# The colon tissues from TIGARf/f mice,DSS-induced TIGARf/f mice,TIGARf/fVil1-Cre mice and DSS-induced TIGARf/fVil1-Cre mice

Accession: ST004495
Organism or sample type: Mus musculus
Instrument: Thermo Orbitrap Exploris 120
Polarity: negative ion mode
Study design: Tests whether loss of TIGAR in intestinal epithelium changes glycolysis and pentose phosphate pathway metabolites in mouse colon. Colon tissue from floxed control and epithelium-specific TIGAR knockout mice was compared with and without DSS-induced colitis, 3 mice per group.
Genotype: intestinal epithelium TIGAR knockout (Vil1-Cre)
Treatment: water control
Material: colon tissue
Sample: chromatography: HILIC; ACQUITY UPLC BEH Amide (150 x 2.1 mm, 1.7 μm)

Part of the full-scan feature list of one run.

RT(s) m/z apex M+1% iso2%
55 444.878 6.1e5 - -
55 442.881 5.8e5 - -
55 460.891 5.4e5 - -
55 412.914 5.2e5 - -
55 446.875 4.9e5 - -
55 519.892 4.9e5 - -
55 518.915 4.7e5 - -
55 521.890 4.6e5 - -
55 448.996 4.5e5 - -
55 485.931 4.5e5 - -
55 426.930 4.4e5 - -
55 761.413 4.3e5 - -
55 406.923 4.1e5 - -
55 233.103 4.1e5 - -
55 473.913 3.9e5 - -
55 450.992 3.9e5 - -
55 468.941 3.8e5 - -
55 224.028 3.8e5 - -
55 523.886 3.8e5 - -
55 470.938 3.7e5 - -
55 492.855 3.6e5 - -
55 361.187 3.3e5 - -
55 454.900 2.8e5 - -
55 459.897 2.7e5 - -
55 719.314 2.7e5 - -
55 758.439 2.7e5 - -
55 388.974 2.5e5 - -
55 489.926 2.5e5 - -
55 497.950 2.4e5 - -
55 390.972 2.3e5 - -
55 520.912 2.2e5 - -
55 94.991 2.1e5 - -
55 472.932 2.0e5 - -
55 159.085 1.1e6 - -
55 577.233 9.3e5 45 -
55 407.247 8.5e5 - -
55 708.291 8.1e5 - -
55 705.317 7.1e5 69 -
55 203.002 6.8e5 - -
55 159.082 6.1e5 - -
55 394.904 5.8e5 - -
55 467.128 4.0e5 - -
55 225.025 3.7e5 - -
55 505.877 2.6e5 - -
55 338.224 2.6e5 - -
55 504.899 2.1e5 - -
55 459.278 8.1e5 - -
55 154.015 6.7e5 - -
55 561.287 5.6e5 - -
55 580.262 3.9e5 - -
56 163.109 8.0e5 - -
56 431.247 7.1e5 - -
56 465.229 6.7e5 - -
56 179.108 6.6e5 - -
56 449.203 5.9e5 - -
56 546.220 5.5e5 - -
56 788.378 4.3e5 - -
56 110.812 4.2e5 - -
56 787.376 4.1e5 - -
56 724.322 3.4e5 - -
56 325.218 1.1e6 - -
56 118.993 1.1e6 - -
56 110.813 8.9e5 - -
56 98.612 7.1e5 - -
56 162.982 6.0e5 - -
56 457.262 5.8e5 - -
56 560.187 5.6e5 - -
56 411.242 5.4e5 - -
56 486.252 4.7e5 - -
56 623.227 4.2e5 - -
56 289.181 3.8e5 - -
56 241.144 3.7e5 - -
56 448.243 3.6e5 - -
56 343.025 3.3e5 - -
56 369.206 3.2e5 - -
56 203.074 2.8e5 - -
56 929.458 9.0e5 85 -
56 393.249 8.6e5 - -
56 119.994 7.9e5 - -
56 543.172 5.4e5 - -
56 84.009 4.9e5 - -
56 607.556 4.8e5 - -
56 149.010 4.7e5 - -
56 209.085 4.4e5 - -
56 168.031 8.5e5 - -
57 655.421 1.1e6 53 -
57 297.186 8.0e5 - -
57 219.175 5.6e5 - -
57 401.200 5.2e5 - -
57 281.158 9.8e5 - -
57 283.171 8.5e5 - -
57 495.172 8.5e5 - -
57 519.245 8.3e5 - -
57 373.044 7.2e5 - -
57 279.127 7.1e5 - -
57 520.247 4.8e5 - -
57 353.214 4.7e5 - -
57 646.348 3.8e5 - -
57 653.406 3.7e5 - -
57 415.195 2.4e5 - -
57 171.103 2.2e5 - -
57 218.006 2.1e5 - -
57 407.328 2.0e5 - -
57 225.927 1.9e5 - -
57 217.961 1.9e5 - -
57 827.183 6.4e5 - -
57 495.278 5.3e5 - -
57 790.537 4.6e5 45 -
57 699.282 4.0e5 - -
57 124.999 3.9e5 - -
57 138.020 2.4e5 - -
57 199.170 1.7e5 - -
57 611.096 6.6e5 - -
57 255.021 6.5e5 - -
57 277.166 5.6e5 - -
57 475.261 4.0e5 - -
57 235.170 3.6e5 - -
57 167.144 3.5e5 - -
57 203.002 3.4e5 - -
57 760.491 3.4e5 - -
57 171.885 2.4e5 - -
57 101.061 2.4e5 - -
58 424.177 7.4e5 - -
58 457.226 7.3e5 34 -
58 89.024 4.2e5 - -
58 390.239 3.7e5 - -
58 255.124 2.4e5 - -
58 284.268 2.4e5 - -
58 580.339 1.0e6 39 -
58 395.244 9.2e5 - -
58 738.507 8.4e5 47 -
58 596.333 6.2e5 - -
58 415.230 5.3e5 - -
58 467.349 4.0e5 - -
58 736.493 3.8e5 - -
58 489.278 3.5e5 - -
58 740.521 3.2e5 - -
58 242.176 3.1e5 - -
58 417.250 1.0e6 - -
58 224.028 8.3e5 - -
58 418.105 7.9e5 - -
58 240.059 5.1e5 - -
58 475.237 5.0e5 - -
58 445.281 4.2e5 - -
58 234.150 4.2e5 - -
58 93.021 3.9e5 - -
58 401.089 3.7e5 - -
58 555.319 3.6e5 - -
58 183.005 3.2e5 - -
58 379.143 3.1e5 - -
58 75.291 3.0e5 - -
59 410.162 1.1e6 - -
59 217.072 9.8e5 - -
59 285.134 8.9e5 - -
59 305.159 7.7e5 - -
59 225.025 6.4e5 - -
59 404.181 5.9e5 - -
59 156.991 4.7e5 - -
59 183.013 3.7e5 - -
59 299.026 3.6e5 - -
59 198.904 3.0e5 - -
59 236.105 3.0e5 - -
59 538.232 2.8e5 - -
59 241.056 2.6e5 - -
59 194.082 2.3e5 - -
59 557.406 7.3e5 50 -
59 410.221 7.2e5 - -
59 908.406 7.0e5 - -
59 700.436 6.3e5 - -
59 526.281 6.2e5 - -
59 563.306 5.4e5 - -
59 309.174 4.1e5 - -
59 421.153 3.9e5 - -
59 443.136 3.4e5 - -
59 294.180 3.1e5 - -
59 240.970 3.0e5 - -
59 114.949 2.4e5 - -
59 223.134 9.1e5 - -
59 195.139 4.8e5 - -
59 438.243 3.1e5 - -
59 423.161 2.7e5 - -
59 85.004 1.1e6 - -
59 248.165 9.8e5 - -
59 716.365 7.9e5 - -
59 513.309 5.3e5 - -
59 465.322 4.6e5 - -
59 237.150 3.7e5 - -
59 157.123 3.7e5 - -
59 719.339 3.5e5 - -
59 463.306 3.1e5 - -
59 257.139 3.0e5 - -
60 461.291 9.9e5 38 -
60 136.999 4.6e5 - -
60 209.068 3.6e5 - -
60 213.015 2.9e5 - -
60 261.813 2.3e5 - -
60 295.839 2.2e5 - -
60 396.146 7.9e5 17 -
60 403.195 6.8e5 26 -
60 157.024 6.5e5 - -
60 475.174 4.7e5 - -
60 420.275 3.9e5 - -
60 259.119 3.6e5 - -
60 760.391 2.8e5 - -
60 191.108 2.7e5 - -
60 336.910 1.7e5 - -
60 411.317 1.6e5 - -
60 349.205 1.5e5 - -
60 272.093 8.5e5 20 -
60 177.092 3.9e5 - -
60 459.242 3.2e5 - -
60 475.326 2.8e5 - -
60 337.185 2.4e5 - -
60 293.070 2.0e5 - -
60 365.246 1.8e5 - -
60 372.275 1.8e5 - -
60 369.127 1.3e5 - -
61 200.012 9.9e5 - -
61 160.957 9.5e5 - -
61 440.159 5.2e5 - -
61 166.051 4.4e5 - -
61 413.140 4.3e5 - -
61 441.158 3.5e5 - -
61 202.009 3.4e5 - -
61 413.197 3.0e5 - -
61 325.311 2.6e5 - -
61 386.327 1.8e5 - -
61 567.282 1.7e5 - -
61 524.276 1.5e5 - -
61 387.275 1.5e5 - -
61 167.010 1.5e5 - -
61 210.950 1.4e5 - -
61 162.954 5.4e5 - -
61 557.201 4.9e5 45 48
61 489.190 4.6e5 - -
61 213.964 2.3e5 - -
61 669.278 1.8e5 - -
61 563.235 1.8e5 - -
61 163.077 1.5e5 - -
61 428.338 1.4e5 - -
61 642.226 3.3e5 35 -
61 349.002 3.1e5 - -
61 384.311 3.0e5 - -
61 412.343 2.6e5 - -
61 524.322 2.6e5 - -
61 382.130 2.3e5 - -
61 444.312 2.0e5 - -
61 219.978 1.5e5 - -
61 382.296 1.4e5 - -
61 379.156 6.9e5 20 -
61 557.336 2.5e5 - -
61 304.228 2.1e5 - -
61 111.020 1.8e5 - -
61 322.239 1.6e5 - -
61 169.087 1.5e5 - -
62 241.087 4.2e5 - -
62 201.943 2.3e5 - -
62 155.071 2.2e5 - -
62 102.986 2.2e5 - -
62 311.150 2.1e5 - -
62 152.035 5.1e5 - -
62 243.103 2.9e5 - -
62 373.045 1.8e5 - -
62 735.304 1.8e5 - -
62 351.122 1.4e5 - -
62 149.010 7.4e5 - -
62 385.165 4.8e5 23 -
62 397.259 2.9e5 - -
62 379.248 2.7e5 - -
62 534.198 2.4e5 - -
62 149.061 2.0e5 - -
62 377.139 1.6e5 - -
62 162.056 1.4e5 - -
62 379.296 1.3e5 - -
63 317.161 4.8e5 18 -
63 479.283 4.6e5 27 -
63 134.895 4.3e5 - -
63 281.143 3.6e5 - -
63 166.040 2.8e5 - -
63 291.091 2.8e5 - -
63 442.291 2.4e5 - -
63 167.038 2.1e5 - -
63 255.010 1.7e5 - -
63 135.953 1.7e5 - -
63 271.155 1.6e5 - -
63 496.383 1.5e5 - -
63 697.177 1.1e6 36 10
63 529.305 9.0e5 31 -
63 299.149 5.1e5 - -
63 459.202 3.7e5 - -
63 680.162 3.6e5 41 -
63 154.015 3.4e5 - -
63 700.152 2.8e5 31 -
63 358.945 2.6e5 - -
63 669.437 2.1e5 48 -
63 190.859 1.9e5 - -
63 144.866 1.7e5 - -
63 516.158 1.6e5 - -
63 673.133 1.6e5 - -
63 440.949 1.5e5 - -
63 185.155 4.0e5 - -
63 172.958 3.6e5 - -
63 154.947 2.9e5 - -
63 217.960 2.6e5 - -
63 499.358 1.8e5 - -
63 435.151 1.7e5 - -
63 435.359 1.7e5 - -
63 176.072 1.6e5 - -
63 296.980 1.4e5 - -
63 170.028 1.3e5 - -
63 179.024 1.7e5 - -
63 271.940 1.5e5 - -
63 196.994 1.5e5 - -
63 294.005 1.4e5 - -
63 601.362 1.3e5 - -
64 428.171 4.6e5 - -
64 333.156 2.9e5 - -
64 421.141 2.4e5 - -
64 489.277 1.6e5 - -
64 439.317 1.6e5 - -
64 84.991 1.4e5 - -
64 225.995 1.3e5 - -
64 283.110 5.6e5 21 -
64 475.261 2.7e5 - -
64 323.169 2.7e5 - -
64 235.083 2.1e5 - -
64 373.184 1.9e5 - -
64 269.212 1.6e5 - -
64 144.045 6.1e5 - -
64 515.337 4.1e5 36 -
64 385.235 3.1e5 24 -
64 283.137 2.7e5 - -
64 309.153 2.1e5 - -
64 559.291 1.7e5 - -
64 168.030 1.7e5 - -
64 385.311 1.7e5 - -
64 433.316 1.4e5 - -
65 448.174 8.6e5 - -
65 428.185 8.0e5 30 -
65 421.156 5.1e5 19 29
65 361.311 4.7e5 28 -
65 208.073 3.0e5 - -
65 485.077 2.4e5 - -
65 469.029 1.7e5 - -
65 153.023 6.3e5 - -
65 335.146 2.3e5 - -
65 256.117 1.9e5 - -
65 447.345 1.6e5 - -
65 430.353 1.5e5 - -
65 291.233 1.4e5 - -
65 324.107 9.2e5 13 -
65 363.326 8.1e5 30 -
65 573.332 4.7e5 29 -
65 351.326 3.9e5 - -
65 330.762 3.9e5 - -
65 488.120 3.5e5 - -
65 439.283 3.5e5 27 -
65 167.144 3.3e5 - -
65 441.299 3.2e5 - -
65 403.134 2.2e5 - -
65 481.090 1.7e5 - -
65 326.766 1.3e5 - -
65 135.045 9.9e5 11 -
65 154.064 6.8e5 - -
65 241.087 6.0e5 - -
65 297.113 5.8e5 19 -
65 101.061 4.8e5 - -
65 328.764 3.8e5 - -
65 415.283 3.3e5 37 -
65 182.058 2.2e5 - -
65 470.182 2.0e5 - -
65 360.108 1.9e5 - -
65 403.212 1.9e5 - -
65 224.028 1.7e5 - -
65 501.319 1.4e5 - -
65 225.025 1.3e5 - -
66 419.314 5.0e5 29 -
66 339.327 4.6e5 26 -
66 150.002 3.7e5 - -
66 497.328 2.2e5 - -
66 437.267 2.0e5 - -
66 297.244 1.6e5 - -
66 209.990 1.5e5 - -
66 574.452 1.4e5 - -
66 495.270 9.7e5 28 -
66 146.025 3.9e5 - -
66 577.273 2.4e5 - -
66 135.971 2.2e5 - -
66 417.299 2.1e5 - -
66 286.083 1.9e5 - -
66 269.122 1.8e5 - -
66 325.311 1.7e5 - -
66 319.195 1.5e5 - -
66 148.040 1.5e5 - -
66 489.253 1.4e5 - -
66 427.252 1.3e5 - -
66 416.241 9.6e5 23 -
66 217.017 8.2e5 - -
66 429.241 6.0e5 - -
66 227.202 4.1e5 - -
